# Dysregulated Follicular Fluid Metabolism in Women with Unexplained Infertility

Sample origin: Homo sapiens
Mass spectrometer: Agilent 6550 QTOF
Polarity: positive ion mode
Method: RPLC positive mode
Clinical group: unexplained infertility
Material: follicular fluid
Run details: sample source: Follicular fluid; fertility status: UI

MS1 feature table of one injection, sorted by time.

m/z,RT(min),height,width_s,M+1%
192.1022,2.34,4.8e2,50,-
306.1886,2.34,4.5e2,20,-
307.1236,2.34,3.7e2,10,-
197.1524,2.34,3.6e2,14,-
192.1582,2.39,3.5e3,17,-
149.0955,2.39,1.7e3,45,-
150.0754,2.39,1.1e3,38,-
207.1357,2.39,9.8e2,53,-
114.1268,2.39,9.4e2,28,-
212.0957,2.39,7.5e2,38,-
281.1388,2.39,6.1e2,53,-
289.1756,2.39,5.5e2,19,-
262.1073,2.39,5.1e2,33,-
165.1258,2.39,4.9e2,40,-
127.1112,2.39,4.7e2,40,-
265.1415,2.39,4.5e2,53,-
254.1030,2.39,4.3e2,26,-
250.0894,2.39,3.3e2,19,-
295.1509,2.39,3.1e2,17,-
168.0646,2.44,5.1e3,16,-
209.0894,2.44,8.6e2,36,-
274.1639,2.44,6.3e2,33,-
193.1584,2.44,5.8e2,29,-
288.1755,2.44,5.4e2,18,-
206.0984,2.44,5.3e2,50,-
259.1679,2.44,4.1e2,44,-
331.2234,2.44,4.1e2,19,-
108.0442,2.46,9.6e3,16,8
143.0810,2.46,4.2e3,13,-
194.0802,2.46,3.8e3,16,-
132.1014,2.46,3.3e3,16,-
155.0696,2.46,1.6e3,47,-
127.0363,2.46,1.3e3,16,-
246.1689,2.46,1.2e3,18,-
161.0599,2.46,9.2e2,74,-
268.1025,2.46,5.8e2,42,-
132.0469,2.46,5.2e2,21,-
287.1533,2.46,5.0e2,10,-
267.1584,2.46,4.2e2,18,-
190.9308,2.46,3.5e2,10,-
